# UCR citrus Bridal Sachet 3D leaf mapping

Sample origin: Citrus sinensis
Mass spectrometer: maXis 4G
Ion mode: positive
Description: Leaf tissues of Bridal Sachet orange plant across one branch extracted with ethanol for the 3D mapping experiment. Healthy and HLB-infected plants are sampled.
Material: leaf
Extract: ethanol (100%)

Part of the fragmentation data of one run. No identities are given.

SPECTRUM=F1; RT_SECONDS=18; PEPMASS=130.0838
mz         INTENSITY
84.076     0.323
111.049    0.013
130.083    1.000

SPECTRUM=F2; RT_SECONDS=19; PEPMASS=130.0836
mz         INTENSITY
84.040     0.034
84.075     0.243
85.060     0.014
86.089     0.027
112.073    0.024
130.083    1.000

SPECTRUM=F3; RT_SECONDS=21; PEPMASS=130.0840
mz         INTENSITY
84.039     0.102
84.075     0.343
111.079    0.056
130.085    1.000

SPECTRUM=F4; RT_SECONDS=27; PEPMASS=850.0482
mz         INTENSITY
204.086    0.094
245.937    0.072
266.927    0.179
289.066    0.094
323.954    0.088
340.913    0.076
388.068    0.072
405.941    0.069
436.952    0.085
449.965    0.079
464.925    0.097
487.899    0.072
516.897    0.082
676.000    0.214
712.977    0.069
754.859    0.072
757.320    0.079
793.027    0.123
807.906    0.069
807.997    1.000
812.916    0.085
850.061    0.258

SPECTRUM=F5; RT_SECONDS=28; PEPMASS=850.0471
mz         INTENSITY
185.949    0.109
235.017    0.105
246.923    0.088
276.985    0.084
287.991    0.113
299.933    0.151
323.045    0.084
339.947    0.088
350.899    0.100
356.916    0.125
432.929    0.092
437.035    0.088
563.970    0.109
633.579    0.100
655.998    0.088
663.849    0.100
676.983    0.084
757.717    0.088
805.146    0.096
807.997    1.000
809.007    0.297
850.044    0.243

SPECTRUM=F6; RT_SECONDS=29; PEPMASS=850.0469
mz         INTENSITY
105.016    0.095
175.114    0.077
249.902    0.070
274.937    0.077
277.894    0.081
317.940    0.077
340.922    0.077
403.023    0.095
431.955    0.243
453.097    0.088
564.821    0.085
572.962    0.095
629.914    0.106
641.054    0.074
675.985    0.208
676.987    0.074
733.708    0.092
743.615    0.095
807.998    1.000
808.992    0.190
809.996    0.099
850.051    0.162

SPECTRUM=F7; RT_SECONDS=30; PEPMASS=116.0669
mz         INTENSITY
75.020     0.322
93.035     0.350
94.034     0.053
95.032     0.093
106.939    0.062
111.053    0.105
116.068    1.000

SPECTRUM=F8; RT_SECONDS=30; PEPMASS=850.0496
mz         INTENSITY
161.036    0.109
164.959    0.101
185.038    0.086
228.906    0.082
243.942    0.140
246.917    0.101
254.979    0.089
290.107    0.121
299.931    0.093
320.922    0.140
440.978    0.074
543.960    0.132
571.113    0.113
583.963    0.101
675.981    0.152
676.985    0.089
699.400    0.187
751.097    0.089
776.707    0.093
807.996    1.000
808.833    0.089
809.014    0.152

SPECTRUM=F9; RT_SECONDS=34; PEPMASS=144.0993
mz         INTENSITY
84.964     0.067
90.946     0.038
97.016     0.059
122.017    0.070
125.097    0.049
126.146    0.129
132.977    0.070
134.008    0.057
139.022    0.113
144.100    1.000

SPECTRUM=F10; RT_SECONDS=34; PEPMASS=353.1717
mz         INTENSITY
148.074    0.196
160.074    1.000
161.074    0.103
164.913    0.078
189.013    0.069
191.121    0.098
203.056    0.132
207.051    0.137
210.897    0.162
234.996    0.118
310.131    0.167
322.092    0.132
322.129    0.686
324.042    0.088
353.174    0.755

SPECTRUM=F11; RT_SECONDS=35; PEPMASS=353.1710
mz         INTENSITY
115.036    0.173
127.039    0.117
148.057    0.272
148.073    0.284
159.076    0.154
160.073    1.000
164.921    0.105
169.966    0.099
169.986    0.161
172.076    0.130
191.107    0.123
213.011    0.130
234.988    0.117
247.940    0.105
286.001    0.185
310.131    0.642
315.889    0.117
320.956    0.148
322.135    0.531
322.863    0.093
323.122    0.161
324.900    0.123

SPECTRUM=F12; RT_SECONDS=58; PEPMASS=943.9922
mz         INTENSITY
327.384    0.122
329.970    0.114
348.943    0.122
440.087    0.089
469.871    0.098
478.887    0.073
512.672    0.073
565.838    0.089
570.990    0.077
663.911    0.069
694.687    0.069
709.723    0.094
736.624    0.102
741.612    0.077
744.306    0.089
747.447    0.106
755.477    0.065
772.711    0.081
794.950    0.102
827.864    0.069
841.320    0.069
943.991    1.000

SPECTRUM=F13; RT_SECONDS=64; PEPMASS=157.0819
mz         INTENSITY
84.956     0.079
106.982    0.066
115.000    0.085
138.026    0.104
146.956    0.050
153.039    0.110
157.083    1.000

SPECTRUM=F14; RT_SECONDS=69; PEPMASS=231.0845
mz         INTENSITY
84.950     0.049
101.020    0.046
125.983    0.058
143.995    0.043
157.011    0.103
176.978    0.070
193.058    0.067
220.077    0.097
231.086    1.000

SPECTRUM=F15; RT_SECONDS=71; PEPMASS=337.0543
mz         INTENSITY
87.038     0.093
105.025    0.102
139.072    0.177
214.109    0.106
245.132    0.128
265.143    0.075
275.145    0.084
275.911    0.084
294.001    0.075
319.048    0.323
332.243    0.089
337.056    1.000

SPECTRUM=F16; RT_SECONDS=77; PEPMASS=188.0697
mz         INTENSITY
85.055     0.047
90.945     0.047
91.043     0.049
99.078     0.052
118.063    0.247
119.953    0.031
136.936    0.060
142.060    0.044
144.076    0.062
146.059    0.514
146.957    0.055
148.968    0.052
150.956    0.070
156.091    0.078
160.082    0.104
163.942    0.057
164.989    0.049
170.064    0.086
176.037    0.091
181.951    0.055
182.949    0.060
188.067    1.000

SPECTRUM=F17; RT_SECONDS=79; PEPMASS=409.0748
mz         INTENSITY
83.045     0.240
98.056     0.124
144.063    0.133
160.075    0.112
174.963    0.107
177.052    0.326
199.036    0.301
233.024    0.665
247.064    0.116
280.034    0.107
294.921    0.124
309.086    0.172
317.058    0.133
339.019    0.133
344.122    0.150
365.076    0.137
366.008    0.112
366.111    0.167
367.108    0.107
367.405    0.112
393.314    0.142
409.077    1.000

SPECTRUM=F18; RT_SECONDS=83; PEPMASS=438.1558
mz         INTENSITY
85.054     0.107
114.035    0.125
127.060    0.121
130.047    0.299
156.068    0.167
189.032    0.964
197.027    0.146
215.051    0.374
233.059    0.253
245.062    0.132
287.070    0.139
291.106    0.110
296.997    0.114
308.114    0.114
342.934    0.110
362.099    0.580
364.076    0.114
368.111    0.142
409.178    0.128
420.148    0.128
424.178    0.135
438.156    1.000

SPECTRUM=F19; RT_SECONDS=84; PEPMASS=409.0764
mz         INTENSITY
127.070    0.091
136.058    0.277
137.042    0.100
143.003    0.086
145.030    0.255
149.054    0.223
177.052    0.432
199.028    0.200
199.045    0.177
204.006    0.118
212.982    0.086
227.049    0.114
232.034    0.136
233.031    0.668
251.020    0.086
260.013    0.218
264.940    0.105
312.979    0.095
325.001    0.218
340.993    0.086
383.982    0.114
409.078    1.000

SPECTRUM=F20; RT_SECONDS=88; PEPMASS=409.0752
mz         INTENSITY
136.059    0.092
145.025    0.102
146.029    0.035
177.053    0.408
178.059    0.047
187.025    0.037
199.035    0.184
199.059    0.031
210.915    0.044
214.050    0.032
215.024    0.037
216.022    0.031
223.070    0.035
227.018    0.034
233.027    0.187
235.022    0.038
245.993    0.031
260.097    0.060
334.136    0.042
336.966    0.035
375.155    0.038
409.077    1.000

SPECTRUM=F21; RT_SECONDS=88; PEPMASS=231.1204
mz         INTENSITY
105.027    0.087
113.129    0.090
115.074    0.060
129.055    0.054
171.028    0.081
192.051    0.159
223.045    0.066
226.023    0.081
231.120    1.000

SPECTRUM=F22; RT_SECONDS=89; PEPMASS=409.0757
mz         INTENSITY
89.034     0.057
103.036    0.057
127.041    0.084
145.024    0.191
146.034    0.079
159.082    0.050
162.055    0.081
177.058    0.129
177.109    0.048
178.059    0.110
180.947    0.048
212.987    0.072
217.042    0.057
224.988    0.062
233.025    0.217
247.140    0.064
284.882    0.072
319.121    0.074
353.066    0.050
391.067    0.134
407.165    0.093
409.080    1.000

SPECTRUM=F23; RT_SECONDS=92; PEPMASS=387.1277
mz         INTENSITY
145.028    0.175
177.053    1.000
178.058    0.045
343.135    0.092
387.129    0.194

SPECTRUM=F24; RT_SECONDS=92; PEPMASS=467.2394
mz         INTENSITY
85.026     0.095
123.072    0.077
126.066    0.077
157.066    0.084
160.088    0.117
178.058    0.077
191.038    0.069
201.115    0.069
206.081    0.073
229.114    0.117
241.053    0.084
252.978    0.069
267.130    0.102
269.034    0.117
274.005    0.088
287.036    0.109
303.024    0.088
357.002    0.113
365.056    0.088
425.051    0.099
436.999    0.106
467.238    1.000

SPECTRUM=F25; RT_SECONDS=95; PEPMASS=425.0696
mz         INTENSITY
97.059     0.093
128.067    0.146
130.048    0.138
156.078    0.108
174.086    0.097
177.054    0.205
187.117    0.134
188.093    0.302
189.092    0.093
231.053    0.157
237.055    0.108
259.105    0.175
262.132    0.123
263.108    0.116
277.142    0.082
285.986    0.097
291.041    0.119
377.062    0.082
390.046    0.082
398.090    0.078
423.142    0.131
425.073    1.000

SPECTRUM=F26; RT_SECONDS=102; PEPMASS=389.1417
mz         INTENSITY
117.029    0.056
145.026    0.232
146.025    0.043
149.058    0.095
177.054    1.000
178.056    0.109
303.106    0.293
369.070    0.045
389.138    0.360

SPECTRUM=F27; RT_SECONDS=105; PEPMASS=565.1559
mz         INTENSITY
201.127    0.122
207.067    0.145
269.048    0.110
271.059    0.319
283.062    0.426
284.063    0.182
285.078    0.179
291.034    0.297
313.035    0.209
313.072    0.578
314.077    0.194
337.071    0.335
344.098    0.141
353.090    0.156
397.098    0.460
415.103    0.422
433.119    1.000
434.114    0.342
510.672    0.125
520.734    0.118
527.126    0.145
565.162    0.734

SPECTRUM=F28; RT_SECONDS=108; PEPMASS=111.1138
mz         INTENSITY
77.995     0.075
80.303     0.055
98.509     0.122
111.113    1.000

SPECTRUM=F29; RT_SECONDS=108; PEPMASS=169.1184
mz         INTENSITY
122.095    0.109
152.070    0.052
169.119    1.000

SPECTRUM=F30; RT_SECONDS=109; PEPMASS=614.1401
mz         INTENSITY
85.028     0.313
307.072    0.303
399.035    0.424
418.115    0.354
441.044    0.394
442.059    0.384
457.101    0.505
459.063    0.465
475.127    0.333
479.093    0.333
482.069    0.354
497.109    0.424
505.096    0.364
509.110    0.505
509.159    0.313
527.116    0.434
561.085    0.364
563.110    0.424
581.123    0.717
595.172    0.596
599.138    1.000
603.659    0.323

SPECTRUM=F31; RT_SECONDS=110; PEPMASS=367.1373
mz         INTENSITY
93.071     0.046
126.998    0.169
136.082    0.037
147.041    0.075
148.043    0.031
161.157    0.029
167.105    0.024
177.168    0.025
181.047    0.034
187.127    0.048
200.974    0.026
207.069    0.027
263.123    0.288
263.789    0.027
264.128    0.082
305.133    0.102
305.343    0.029
306.134    0.037
313.202    0.033
330.263    0.058
344.142    0.034
367.139    1.000

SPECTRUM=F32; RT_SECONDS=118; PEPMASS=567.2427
mz         INTENSITY
165.094    0.110
176.042    0.095
202.964    0.117
207.002    0.095
230.090    0.092
255.053    0.092
259.113    0.143
273.117    0.092
356.189    0.146
396.114    0.092
402.067    0.095
429.137    0.099
439.193    0.114
445.089    0.103
463.018    0.095
481.205    0.527
492.135    0.088
496.009    0.088
500.023    0.103
537.848    0.114
564.273    0.194
567.248    1.000

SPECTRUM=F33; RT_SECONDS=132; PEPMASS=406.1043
mz         INTENSITY
101.055    0.540
121.020    0.349
167.106    0.428
168.065    0.428
177.060    0.635
178.116    0.413
202.165    0.381
213.142    0.333
219.020    0.397
225.008    0.349
225.035    0.365
233.022    0.333
243.072    0.413
272.094    0.381
273.093    0.349
283.047    0.571
291.055    0.349
303.082    0.730
353.091    0.587
356.986    0.349
378.062    0.476
406.101    1.000

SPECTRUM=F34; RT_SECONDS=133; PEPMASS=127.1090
mz         INTENSITY
109.098    1.000
110.102    0.111
127.108    0.122

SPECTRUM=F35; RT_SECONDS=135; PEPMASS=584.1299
mz         INTENSITY
283.058    0.392
313.073    0.452
335.054    0.221
338.075    0.148
365.060    0.373
366.066    0.145
369.036    0.240
387.038    0.730
397.095    0.270
405.049    0.228
433.113    0.266
437.074    0.255
437.101    0.300
453.043    0.152
455.095    1.000
455.140    0.167
467.093    0.202
489.060    0.205
509.103    0.160
518.116    0.160
565.157    0.175
584.129    0.627

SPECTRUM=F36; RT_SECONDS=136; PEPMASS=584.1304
mz         INTENSITY
81.064     0.143
85.024     0.134
183.154    0.143
219.010    0.134
232.037    0.138
283.061    0.165
313.069    0.723
330.147    0.138
337.070    0.228
353.108    0.138
387.036    0.312
405.051    0.415
433.103    0.179
437.081    0.384
455.098    0.442
467.091    0.286
489.078    0.170
491.073    0.174
518.614    0.286
565.161    0.326
566.160    0.138
584.133    1.000

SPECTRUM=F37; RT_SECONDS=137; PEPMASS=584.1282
mz         INTENSITY
163.037    0.333
195.064    0.391
201.055    0.322
244.128    0.310
269.134    0.356
297.056    0.506
314.073    0.667
339.181    0.345
343.114    0.345
353.107    0.356
356.082    0.345
387.037    0.850
405.053    0.460
435.128    0.310
459.988    0.402
494.055    0.333
498.778    0.333
500.191    0.368
543.091    0.333
573.109    0.345
581.333    0.391
584.135    1.000

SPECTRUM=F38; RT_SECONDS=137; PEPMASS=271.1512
mz         INTENSITY
133.945    0.057
170.960    0.043
187.112    0.070
192.975    0.032
206.051    0.070
233.002    0.057
258.057    0.100
266.913    0.043
271.151    1.000

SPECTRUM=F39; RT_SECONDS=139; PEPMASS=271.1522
mz         INTENSITY
99.072     0.024
165.005    0.034
173.068    0.035
181.045    0.020
197.121    0.035
199.007    0.049
238.998    0.029
253.975    0.030
271.154    1.000

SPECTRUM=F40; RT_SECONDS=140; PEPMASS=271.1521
mz         INTENSITY
121.103    0.093
149.088    0.087
200.016    0.104
214.010    0.073
219.057    0.051
229.054    0.062
231.981    0.070
244.026    0.062
253.184    0.042
271.151    1.000

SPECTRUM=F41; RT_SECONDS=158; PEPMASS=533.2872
mz         INTENSITY
79.047     0.128
119.044    0.095
119.078    0.116
121.098    0.198
148.074    0.091
149.060    0.190
160.074    0.207
178.994    0.132
191.092    0.107
198.968    0.116
207.066    0.116
235.173    0.112
246.207    0.091
254.981    0.124
321.052    0.099
339.264    0.091
344.102    0.103
434.270    0.112
446.187    0.120
478.576    0.091
498.674    0.120
533.289    1.000

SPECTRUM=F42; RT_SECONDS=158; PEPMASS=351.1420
mz         INTENSITY
81.024     0.060
93.066     0.080
123.113    0.063
126.998    0.338
187.025    0.060
191.077    0.097
193.007    0.106
193.994    0.069
196.964    0.100
199.025    0.089
237.039    0.097
247.132    1.000
248.133    0.229
249.131    0.075
263.054    0.080
278.064    0.060
288.967    0.063
303.115    0.086
307.240    0.060
329.123    0.106
343.081    0.063
351.141    0.816

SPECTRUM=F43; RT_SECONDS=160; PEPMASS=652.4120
mz         INTENSITY
101.026    0.084
133.071    0.117
175.101    0.093
177.109    0.150
271.059    0.174
272.090    0.108
273.059    0.126
285.105    0.087
285.167    0.123
301.029    0.084
331.053    0.090
332.058    0.201
343.058    0.096
347.075    1.000
348.080    0.411
406.110    0.096
509.132    0.105
633.349    0.102
635.378    0.363
636.367    0.114
650.168    0.141
652.416    0.585

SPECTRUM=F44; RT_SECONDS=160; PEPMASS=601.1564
mz         INTENSITY
163.147    0.061
204.990    0.061
209.132    0.072
210.995    0.074
255.137    0.081
271.060    0.338
272.059    0.077
278.040    0.095
293.041    0.099
304.049    0.088
311.994    0.077
321.100    0.059
327.026    0.063
345.032    0.182
363.013    0.054
367.077    0.065
390.082    0.077
433.109    0.104
526.509    0.072
564.190    0.063
598.153    0.063
601.157    1.000

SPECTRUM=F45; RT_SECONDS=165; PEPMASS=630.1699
mz         INTENSITY
85.023     0.096
129.051    0.135
147.062    0.080
153.016    0.176
177.052    0.126
179.032    0.051
301.070    0.050
303.086    1.000
304.086    0.185
331.097    0.048
345.095    0.069
377.055    0.081
395.067    0.062
431.134    0.072
449.145    0.148
465.140    0.185
466.145    0.052
476.115    0.359
477.121    0.052
483.107    0.053
611.189    0.059
630.172    0.219

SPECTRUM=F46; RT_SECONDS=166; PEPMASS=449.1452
mz         INTENSITY
85.030     0.137
121.097    0.137
135.029    0.142
135.046    0.248
163.050    0.137
165.017    0.372
171.022    0.133
177.053    0.469
195.024    0.584
219.023    0.146
245.046    0.265
263.066    0.203
299.087    0.199
303.087    1.000
304.088    0.133
327.077    0.142
328.080    0.133
345.106    0.381
369.092    0.133
395.119    0.159
413.114    0.345
431.143    0.137

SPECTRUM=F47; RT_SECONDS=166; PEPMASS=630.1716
mz         INTENSITY
85.023     0.105
129.051    0.110
147.063    0.056
153.016    0.231
177.055    0.137
263.050    0.052
303.088    1.000
304.089    0.203
325.067    0.042
331.094    0.076
345.093    0.043
359.042    0.063
377.054    0.144
395.063    0.093
431.128    0.058
449.148    0.148
465.140    0.192
466.145    0.080
476.114    0.481
477.122    0.089
611.201    0.043
630.171    0.305

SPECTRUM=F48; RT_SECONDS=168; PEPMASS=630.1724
mz         INTENSITY
85.024     0.146
129.051    0.101
147.065    0.063
153.016    0.110
177.053    0.129
178.058    0.052
281.060    0.040
303.087    1.000
304.092    0.201
331.098    0.123
359.046    0.058
377.054    0.101
395.067    0.064
431.141    0.054
449.147    0.123
465.145    0.128
466.151    0.042
476.116    0.375
477.124    0.061
483.112    0.044
611.201    0.042
630.171    0.197

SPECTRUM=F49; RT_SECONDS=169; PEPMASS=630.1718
mz         INTENSITY
85.022     0.165
137.057    0.116
147.058    0.153
153.017    0.156
177.053    0.224
286.044    0.264
301.071    0.691
303.088    1.000
304.099    0.134
323.056    0.111
331.100    0.163
375.029    0.184
395.063    0.106
449.147    0.392
463.112    0.236
465.135    0.422
466.143    0.156
475.111    0.182
476.119    0.392
609.185    0.318
610.185    0.127
611.201    0.125

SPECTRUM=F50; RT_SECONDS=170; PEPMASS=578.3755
mz         INTENSITY
87.038     0.106
89.056     0.060
133.083    0.228
161.116    0.058
177.052    0.094
178.047    0.069
178.065    0.058
233.123    0.067
271.060    0.124
283.069    0.113
291.034    0.065
297.157    0.074
382.109    0.069
385.179    0.069
434.116    0.069
470.303    0.083
495.603    0.069
505.150    0.067
513.327    0.060
561.353    0.336
562.358    0.083
578.379    1.000

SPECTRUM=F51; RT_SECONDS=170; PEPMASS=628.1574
mz         INTENSITY
85.025     0.451
85.061     0.287
98.056     0.254
145.033    0.262
158.990    0.271
281.073    0.271
301.073    1.000
303.089    0.738
305.252    0.361
314.016    0.262
317.069    0.598
331.102    0.254
341.267    0.279
359.038    0.312
378.012    0.303
393.047    0.418
413.161    0.262
463.128    0.443
465.152    0.328
476.112    0.517
485.098    0.271
609.192    0.287

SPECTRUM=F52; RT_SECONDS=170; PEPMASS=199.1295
mz         INTENSITY
81.067     0.139
109.097    0.085
128.956    0.078
157.995    0.068
158.930    0.081
176.975    0.051
199.130    1.000

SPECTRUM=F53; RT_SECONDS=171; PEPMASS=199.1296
mz         INTENSITY
120.950    0.065
123.077    0.072
153.956    0.052
176.969    0.086
177.954    0.106
199.130    1.000

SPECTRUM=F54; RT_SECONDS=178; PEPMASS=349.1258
mz         INTENSITY
146.076    0.091
177.786    0.132
220.099    0.132
241.028    0.109
269.044    0.095
286.143    0.073
292.962    0.073
309.134    0.109
317.042    0.059
326.070    0.118
326.129    0.114
347.091    0.109
349.126    1.000

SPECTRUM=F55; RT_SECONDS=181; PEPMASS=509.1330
mz         INTENSITY
97.060     0.280
119.047    0.340
140.044    0.173
145.022    0.240
153.011    0.320
163.042    0.193
175.039    0.247
177.052    0.300
191.186    0.180
192.012    0.180
207.060    0.673
303.323    0.620
341.036    0.200
353.050    0.220
355.197    0.173
377.053    0.347
441.212    0.173
447.059    0.213
473.058    0.227
489.167    0.267
503.081    0.180
509.132    1.000

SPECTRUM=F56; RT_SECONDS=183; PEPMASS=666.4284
mz         INTENSITY
81.029     0.084
103.069    0.098
133.083    0.094
143.056    0.077
147.102    0.105
176.071    0.096
219.098    0.089
323.109    0.089
361.096    0.094
374.163    0.075
415.156    0.082
434.164    0.089
451.242    0.087
457.155    0.077
474.165    0.112
487.945    0.089
615.240    0.192
647.268    0.138
649.399    0.171
650.406    0.091
651.386    0.082
666.432    1.000

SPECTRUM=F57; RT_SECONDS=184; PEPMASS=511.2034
mz         INTENSITY
127.034    0.159
148.116    0.088
175.040    0.085
176.032    0.105
177.056    0.196
177.120    0.082
191.078    0.210
207.064    0.156
215.097    0.091
233.117    0.114
261.178    0.097
371.157    0.128
398.846    0.088
415.034    0.125
451.173    0.131
466.097    0.088
467.503    0.111
476.159    0.088
494.183    1.000
495.178    0.457
497.207    0.097
498.496    0.085

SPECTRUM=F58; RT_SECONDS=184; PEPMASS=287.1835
mz         INTENSITY
127.072    0.094
149.014    0.057
173.114    0.074
213.095    0.234
215.017    0.102
229.131    0.074
240.044    0.090
245.998    0.119
246.053    0.098
266.089    0.090
267.244    0.094
287.180    1.000

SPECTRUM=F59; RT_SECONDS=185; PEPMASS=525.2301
mz         INTENSITY
215.023    0.110
217.194    0.088
220.171    0.099
228.051    0.146
234.166    0.088
239.214    0.099
256.190    0.077
260.039    0.110
287.037    0.084
338.876    0.095
369.026    0.081
377.094    0.095
405.066    0.084
439.220    0.081
450.158    0.125
459.131    0.081
481.222    0.117
489.198    0.117
507.221    0.179
509.130    0.092
523.204    0.084
525.236    1.000

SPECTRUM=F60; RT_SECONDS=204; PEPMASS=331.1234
mz         INTENSITY
81.065     0.061
107.082    0.055
149.057    0.124
156.038    0.072
167.062    0.066
178.074    0.064
185.030    0.061
188.994    0.075
191.956    0.102
199.028    0.083
214.083    0.088
219.014    0.091
220.022    0.058
225.033    0.061
239.000    0.061
244.137    0.058
250.094    0.445
281.056    0.061
300.127    0.058
300.945    0.091
319.077    0.052
331.121    1.000
